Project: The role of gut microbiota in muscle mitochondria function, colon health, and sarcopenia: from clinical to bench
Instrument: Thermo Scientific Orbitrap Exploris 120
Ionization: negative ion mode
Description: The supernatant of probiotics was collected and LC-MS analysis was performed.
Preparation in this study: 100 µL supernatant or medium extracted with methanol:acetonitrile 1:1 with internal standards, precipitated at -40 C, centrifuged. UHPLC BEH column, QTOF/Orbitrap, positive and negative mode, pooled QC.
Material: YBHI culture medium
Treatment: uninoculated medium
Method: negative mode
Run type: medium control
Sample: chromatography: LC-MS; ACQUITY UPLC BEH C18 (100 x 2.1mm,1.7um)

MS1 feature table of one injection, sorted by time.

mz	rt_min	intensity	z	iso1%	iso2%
286.1	3.14	4.9e5	-	-	-
160.0	3.14	4.5e5	-	-	-
390.1	3.14	3.2e5	-	-	-
316.2	3.14	3.0e5	-	-	-
579.8	3.14	2.4e5	-	-	-
313.1	3.14	2.4e5	-	-	-
283.1	3.14	2.4e5	-	-	-
465.2	3.14	2.1e5	-	-	-
526.3	3.14	2.0e5	-	-	-
314.1	3.14	2.0e5	-	-	-
382.1	3.14	1.8e5	-	-	-
183.1	3.14	1.6e5	-	-	-
885.3	3.14	1.5e5	-	-	-
533.2	3.14	1.5e5	-	-	-
299.1	3.16	1.2e6	-	-	-
267.1	3.16	1.0e6	1	20	-
435.2	3.16	8.9e5	-	-	-
207.1	3.16	7.5e5	1	8	-
447.2	3.16	6.8e5	-	-	-
277.0	3.16	6.4e5	-	-	-
73.0	3.16	4.5e5	-	-	-
241.1	3.16	4.2e5	-	-	-
359.7	3.16	3.8e5	-	-	-
239.1	3.16	2.4e5	1	25	-
608.3	3.16	2.1e5	-	-	-
187.1	3.17	7.6e5	-	-	-
133.0	3.17	4.0e5	-	-	-
121.0	3.17	2.9e5	-	-	-
610.3	3.17	2.2e5	-	-	-
343.2	3.18	3.0e6	-	-	-
1122.6	3.18	2.6e6	1	64	17
470.2	3.18	2.0e6	-	-	-
633.3	3.18	1.9e6	1	38	-
349.2	3.18	1.8e6	1	12	-
292.1	3.18	1.2e6	-	-	-
331.2	3.18	1.1e6	-	-	-
1077.6	3.18	1.1e6	1	57	-
770.3	3.18	1.1e6	1	44	10
241.1	3.18	1.1e6	-	-	-
341.2	3.18	1.0e6	-	-	-
522.3	3.18	6.9e5	-	-	-
503.2	3.18	6.5e5	-	-	-
544.2	3.18	5.9e5	-	-	-
484.2	3.18	5.7e5	1	33	-
287.1	3.18	5.3e5	-	-	-
812.4	3.18	5.3e5	-	-	-
342.2	3.18	5.2e5	-	-	-
392.2	3.18	4.7e5	-	-	-
196.1	3.18	4.6e5	-	-	-
686.3	3.18	4.0e5	-	-	-
645.4	3.18	3.8e5	-	-	-
976.5	3.18	3.7e5	1	51	-
586.3	3.18	3.6e5	-	-	-
318.1	3.18	3.3e5	-	-	-
83.3	3.18	3.0e5	-	-	-
468.3	3.18	2.3e5	-	-	-
1160.6	3.18	2.3e5	-	-	-
601.3	3.18	2.3e5	-	-	-
610.8	3.18	1.6e5	-	-	-
374.7	3.18	1.6e5	-	-	-
568.3	3.18	1.5e5	-	-	-
552.3	3.18	1.5e5	-	-	-
490.2	3.18	1.4e5	-	-	-
291.1	3.19	2.0e6	-	-	-
378.2	3.19	1.9e6	-	-	-
256.1	3.19	1.6e6	-	-	-
258.1	3.19	1.6e6	-	-	-
214.1	3.19	1.1e6	-	-	-
375.2	3.19	9.0e5	-	-	-
202.1	3.19	7.4e5	-	-	-
74.7	3.19	6.7e5	-	-	-
538.8	3.19	3.2e5	-	-	-
400.2	3.19	2.8e5	-	-	-
583.8	3.19	2.7e5	1	35	-
584.3	3.19	2.6e5	-	-	-
217.1	3.19	2.4e5	-	-	-
135.0	3.20	3.0e6	1	4	-
396.1	3.20	2.8e6	1	17	7
372.2	3.20	2.1e6	1	19	18
379.2	3.20	1.8e6	1	16	-
182.1	3.20	1.5e6	-	-	-
188.1	3.20	1.3e6	-	-	-
228.1	3.20	1.2e6	-	-	-
306.1	3.20	1.1e6	1	14	-
329.1	3.20	1.1e6	-	-	-
163.1	3.20	9.2e5	-	-	-
105.0	3.20	6.1e5	-	-	-
538.3	3.20	5.7e5	-	-	-
252.1	3.21	3.1e6	-	-	-
290.1	3.21	1.1e6	-	-	-
273.1	3.21	3.1e5	-	-	-
502.2	3.21	2.3e5	-	-	-
494.2	3.21	2.1e5	-	-	-
173.1	3.22	2.3e6	-	-	-
327.1	3.22	2.2e6	-	-	-
587.3	3.22	2.0e6	1	27	-
193.1	3.22	9.8e5	-	-	-
357.2	3.22	9.4e5	-	-	-
155.0	3.22	6.5e5	-	-	-
402.2	3.22	6.4e5	-	-	-
233.0	3.22	6.1e5	1	17	-
118.1	3.22	6.0e5	-	-	-
469.2	3.22	4.9e5	-	-	-
436.2	3.22	3.5e5	-	-	-
278.1	3.22	2.6e5	-	-	-
467.3	3.22	2.4e5	-	-	-
206.1	3.22	1.9e5	-	-	-
91.0	3.22	1.8e5	-	-	-
362.7	3.22	1.6e5	-	-	-
436.7	3.22	1.5e5	-	-	-
328.2	3.23	2.3e6	-	-	-
165.0	3.23	1.9e6	-	-	-
145.1	3.23	1.7e6	1	8	-
428.2	3.23	9.2e5	-	-	-
576.3	3.23	6.9e5	1	33	-
286.1	3.23	6.0e5	-	-	-
413.2	3.23	4.9e5	-	-	-
322.1	3.23	4.4e5	-	-	-
102.1	3.23	4.3e5	-	-	-
308.1	3.23	3.7e5	-	-	-
321.1	3.23	2.7e5	-	-	-
204.1	3.23	2.4e5	-	-	-
222.1	3.23	1.9e5	-	-	-
126.1	3.23	1.8e5	-	-	-
275.1	3.24	1.9e6	-	-	-
330.1	3.24	8.2e5	-	-	-
299.0	3.24	6.6e5	-	-	-
247.0	3.24	4.0e5	-	-	-
376.2	3.24	3.8e5	-	-	-
521.3	3.24	2.5e5	-	-	-
476.2	3.26	1.8e6	1	26	8
540.3	3.26	1.2e6	-	-	-
337.2	3.26	8.4e5	-	-	-
209.1	3.26	7.3e5	-	-	-
255.2	3.26	6.4e5	-	-	-
484.2	3.26	5.3e5	-	-	-
674.3	3.26	5.2e5	-	-	-
153.1	3.26	4.6e5	-	-	-
74.0	3.26	4.1e5	-	-	-
283.3	3.26	4.0e5	-	-	-
449.7	3.26	3.7e5	-	-	-
531.2	3.26	3.0e5	-	-	-
497.2	3.26	2.9e5	-	-	-
479.2	3.26	2.7e5	-	-	-
382.0	3.26	2.6e5	-	-	-
405.2	3.26	2.1e5	-	-	-
218.1	3.26	2.0e5	-	-	-
313.1	3.26	1.8e5	-	-	-
197.1	3.26	1.4e5	-	-	-
412.2	3.27	1.1e6	-	-	-
560.3	3.27	3.7e5	-	-	-
658.9	3.27	3.4e5	-	-	-
422.2	3.27	3.3e5	-	-	-
84.2	3.27	3.1e5	-	-	-
659.4	3.27	2.8e5	-	-	-
109.0	3.27	2.4e5	-	-	-
563.2	3.27	2.1e5	-	-	-
169.1	3.27	1.4e5	-	-	-
276.1	3.28	1.8e6	1	12	-
84.0	3.28	8.9e5	-	-	-
483.2	3.28	7.8e5	-	-	-
324.2	3.28	6.7e5	-	-	-
526.3	3.28	6.4e5	-	-	-
572.3	3.28	6.1e5	-	-	-
408.2	3.28	5.7e5	-	-	-
310.1	3.28	4.1e5	-	-	-
250.1	3.28	4.1e5	-	-	-
551.8	3.28	2.7e5	-	-	-
547.3	3.28	1.8e5	-	-	-
254.0	3.28	1.8e5	-	-	-
175.1	3.29	2.6e6	-	-	-
598.3	3.29	2.1e6	1	29	-
429.2	3.29	1.3e6	1	20	-
1023.6	3.29	1.3e6	1	59	23
457.3	3.29	1.2e6	-	-	-
399.2	3.29	8.8e5	-	-	-
618.3	3.29	8.5e5	1	33	-
795.5	3.29	7.9e5	1	40	-
420.2	3.29	7.1e5	-	-	-
338.1	3.29	6.0e5	-	-	-
404.2	3.29	5.2e5	-	-	-
323.1	3.29	4.1e5	-	-	-
632.3	3.29	3.5e5	-	-	-
621.3	3.29	3.3e5	1	42	-
353.1	3.29	2.9e5	-	-	-
319.1	3.29	2.6e5	-	-	-
232.1	3.29	2.0e5	-	-	-
333.1	3.29	1.7e5	-	-	-
171.1	3.30	1.2e6	-	-	-
100.0	3.30	1.4e5	-	-	-
213.1	3.31	2.3e6	-	-	-
396.7	3.31	2.2e6	1	5	-
296.0	3.31	2.0e6	1	6	7
793.4	3.31	1.8e6	1	41	-
292.2	3.31	1.2e6	-	-	-
357.2	3.31	1.0e6	-	-	-
225.1	3.31	9.5e5	-	-	-
241.1	3.31	7.6e5	-	-	-
192.0	3.31	7.1e5	-	-	-
196.1	3.31	5.7e5	-	-	-
386.2	3.31	4.9e5	-	-	-
75.0	3.31	3.8e5	-	-	-
195.1	3.31	2.8e5	-	-	-
332.1	3.31	2.6e5	-	-	-
297.1	3.31	2.2e5	-	-	-
336.1	3.31	2.1e5	-	-	-
152.1	3.31	2.0e5	-	-	-
112.0	3.31	1.5e5	-	-	-
402.2	3.32	3.0e6	-	-	-
243.1	3.32	1.7e6	-	-	-
239.1	3.32	1.5e6	1	16	-
513.2	3.32	1.0e6	1	36	-
573.3	3.32	8.6e5	-	-	-
390.1	3.32	8.4e5	-	-	-
516.2	3.32	7.9e5	1	40	-
199.1	3.32	7.5e5	-	-	-
327.2	3.32	7.5e5	-	-	-
270.1	3.32	7.3e5	-	-	-
347.1	3.32	6.9e5	-	-	-
226.1	3.32	6.5e5	-	-	-
156.1	3.32	5.8e5	-	-	-
597.3	3.32	5.8e5	-	-	-
486.2	3.32	5.3e5	1	49	-
522.2	3.32	5.1e5	-	-	-
418.1	3.32	3.9e5	-	-	-
480.2	3.32	3.8e5	-	-	-
182.1	3.32	3.3e5	-	-	-
708.4	3.32	3.2e5	-	-	-
377.2	3.32	3.2e5	-	-	-
773.4	3.32	3.1e5	-	-	-
617.3	3.32	3.0e5	-	-	-
571.3	3.32	2.8e5	-	-	-
813.4	3.32	2.6e5	-	-	-
238.1	3.32	2.2e5	-	-	-
649.3	3.32	2.2e5	-	-	-
438.2	3.32	2.1e5	-	-	-
211.1	3.32	2.1e5	-	-	-
340.2	3.32	2.0e5	-	-	-
523.2	3.33	1.5e6	1	26	-
463.2	3.33	4.0e5	-	-	-
283.3	3.33	3.4e5	-	-	-
651.4	3.33	3.0e5	1	62	-
450.2	3.33	2.8e5	-	-	-
449.2	3.33	2.6e5	-	-	-
269.1	3.33	2.1e5	-	-	-
539.2	3.33	1.7e5	-	-	-
367.1	3.33	1.4e5	-	-	-
445.2	3.34	2.3e6	-	-	-
385.2	3.34	2.1e6	-	-	-
406.2	3.34	2.1e6	1	24	-
455.2	3.34	1.8e6	-	-	-
642.3	3.34	1.2e6	-	-	-
149.0	3.34	1.1e6	-	-	-
361.1	3.34	8.1e5	-	-	-
255.2	3.34	7.5e5	-	-	-
541.3	3.34	7.5e5	-	-	-
308.1	3.34	6.9e5	-	-	-
248.0	3.34	6.5e5	1	21	-
624.3	3.34	6.1e5	1	42	-
424.2	3.34	6.0e5	-	-	-
371.2	3.34	5.9e5	-	-	-
374.2	3.34	5.9e5	-	-	-
485.2	3.34	5.8e5	-	-	-
459.2	3.34	5.8e5	-	-	-
827.4	3.34	5.5e5	-	-	-
191.0	3.34	5.4e5	-	-	-
557.3	3.34	4.2e5	1	53	-
857.4	3.34	3.7e5	1	40	-
214.1	3.34	3.7e5	-	-	-
761.9	3.34	3.3e5	-	-	-
511.2	3.34	3.3e5	-	-	-
326.1	3.34	3.1e5	-	-	-
1034.6	3.34	2.8e5	-	-	-
530.3	3.34	2.6e5	-	-	-
381.2	3.34	2.5e5	-	-	-
447.2	3.34	2.5e5	-	-	-
1082.6	3.34	2.3e5	-	-	-
601.3	3.34	2.3e5	-	-	-
512.3	3.34	2.0e5	-	-	-
520.3	3.34	2.0e5	-	-	-
462.2	3.34	1.9e5	-	-	-
488.2	3.34	1.9e5	-	-	-
570.3	3.34	1.6e5	-	-	-
696.4	3.34	1.5e5	-	-	-
352.0	3.34	1.5e5	-	-	-
628.3	3.34	1.4e5	-	-	-
165.0	3.36	3.1e6	-	-	-
586.3	3.36	1.3e6	1	35	23
431.2	3.36	8.2e5	-	-	-
709.4	3.36	5.9e5	-	-	-
80.9	3.36	4.8e5	-	-	-
441.2	3.36	4.7e5	-	-	-
709.9	3.36	4.4e5	-	-	-
736.4	3.36	3.7e5	1	41	-
532.2	3.36	3.4e5	1	52	-
317.1	3.36	3.4e5	-	-	-
762.4	3.36	3.2e5	-	-	-
543.3	3.37	3.0e6	1	26	-
128.0	3.37	2.8e6	-	-	-
201.1	3.37	2.2e6	-	-	-
230.1	3.37	2.1e6	-	-	-
202.1	3.37	1.6e6	-	-	-
545.2	3.37	1.2e6	1	30	-
113.0	3.37	1.1e6	-	-	-
707.3	3.37	8.2e5	-	-	-
660.3	3.37	8.1e5	1	35	-
403.2	3.37	7.9e5	-	-	-
104.0	3.37	6.2e5	-	-	-
365.2	3.37	5.7e5	-	-	-
764.9	3.37	5.3e5	-	-	-
641.8	3.37	5.0e5	-	-	-
251.1	3.37	4.6e5	-	-	-
312.1	3.37	4.4e5	-	-	-
362.1	3.37	3.9e5	-	-	-
366.1	3.37	2.5e5	-	-	-
654.3	3.37	2.4e5	-	-	-
285.1	3.37	2.1e5	-	-	-
468.3	3.37	2.0e5	-	-	-
611.3	3.37	2.0e5	-	-	-
71.5	3.37	1.9e5	-	-	-
819.4	3.38	1.6e6	-	-	-
495.2	3.38	1.3e6	1	22	-
320.2	3.38	4.6e5	-	-	-
409.7	3.39	1.9e6	-	-	-
227.1	3.39	1.6e6	-	-	-
255.1	3.39	6.8e5	-	-	-
318.2	3.39	2.3e5	-	-	-
343.1	3.40	3.0e6	-	-	-
796.3	3.40	2.9e6	1	37	-
425.1	3.40	2.4e6	-	-	-
507.1	3.40	1.8e6	-	-	-
679.3	3.40	1.0e6	-	-	-
293.1	3.40	8.2e5	-	-	-
671.1	3.40	7.2e5	-	-	-
246.1	3.40	7.0e5	-	-	-
235.1	3.40	4.6e5	-	-	-
279.1	3.40	4.0e5	-	-	-
660.3	3.41	6.4e5	-	-	-
503.1	3.41	4.1e5	-	-	-
281.1	3.42	1.6e6	-	-	-
1072.1	3.42	1.4e6	-	-	-
538.1	3.42	1.3e6	-	-	-
864.5	3.42	1.3e6	-	-	-
73.6	3.42	1.0e6	-	-	-
975.6	3.42	9.5e5	-	-	-
1178.0	3.42	8.8e5	-	-	-
522.0	3.42	7.0e5	-	-	-
82.7	3.42	6.8e5	-	-	-
956.0	3.42	5.6e5	-	-	-
1014.0	3.43	3.1e6	1	27	-
175.1	3.43	3.0e6	-	-	-
990.1	3.43	2.5e6	1	21	-
686.0	3.43	2.3e6	1	26	-
1096.0	3.43	2.2e6	1	36	-
704.3	3.43	2.2e6	-	-	-
1149.0	3.43	2.0e6	1	39	-
79.4	3.43	1.9e6	-	-	-
1125.1	3.43	1.8e6	1	37	-
973.0	3.43	1.7e6	-	-	-
753.5	3.43	1.3e6	-	-	-
339.1	3.43	1.3e6	-	-	-
920.0	3.43	1.2e6	-	-	-
809.0	3.43	1.2e6	-	-	-
727.0	3.43	1.1e6	-	-	-
455.0	3.43	1.1e6	-	-	-
946.5	3.43	1.1e6	-	-	-
1069.5	3.43	1.0e6	-	-	-
876.5	3.43	1.0e6	-	-	-
944.0	3.43	9.7e5	-	-	-
373.0	3.43	9.6e5	-	-	-
1084.1	3.43	9.3e5	-	-	-
838.0	3.43	9.0e5	-	-	-
835.5	3.43	8.7e5	-	-	-
794.5	3.43	8.5e5	-	-	-
874.0	3.43	8.1e5	-	-	-
456.1	3.43	8.1e5	-	-	-
879.6	3.43	7.8e5	-	-	-
1055.0	3.43	7.7e5	-	-	-
836.0	3.43	7.6e5	-	-	-
917.5	3.43	7.4e5	-	-	-
1002.6	3.43	7.2e5	-	-	-
865.0	3.43	7.2e5	-	-	-
671.5	3.43	6.7e5	-	-	-
905.5	3.43	6.3e5	-	-	-
616.0	3.43	6.3e5	-	-	-
1120.0	3.43	5.3e5	-	-	-
79.6	3.43	3.8e5	-	-	-
340.7	3.44	3.0e6	-	-	-
411.0	3.44	2.1e6	-	-	-
591.0	3.44	1.7e6	-	-	-
891.0	3.44	1.6e6	-	-	-
780.0	3.44	1.5e6	-	-	-
698.0	3.44	1.4e6	-	-	-
862.0	3.44	1.3e6	1	24	-
1002.1	3.44	1.3e6	-	-	-
751.2	3.44	1.2e6	-	-	-
370.0	3.44	1.1e6	-	-	-
198.1	3.44	1.1e6	-	-	-
682.4	3.44	1.1e6	1	55	-
809.5	3.44	1.1e6	-	-	-
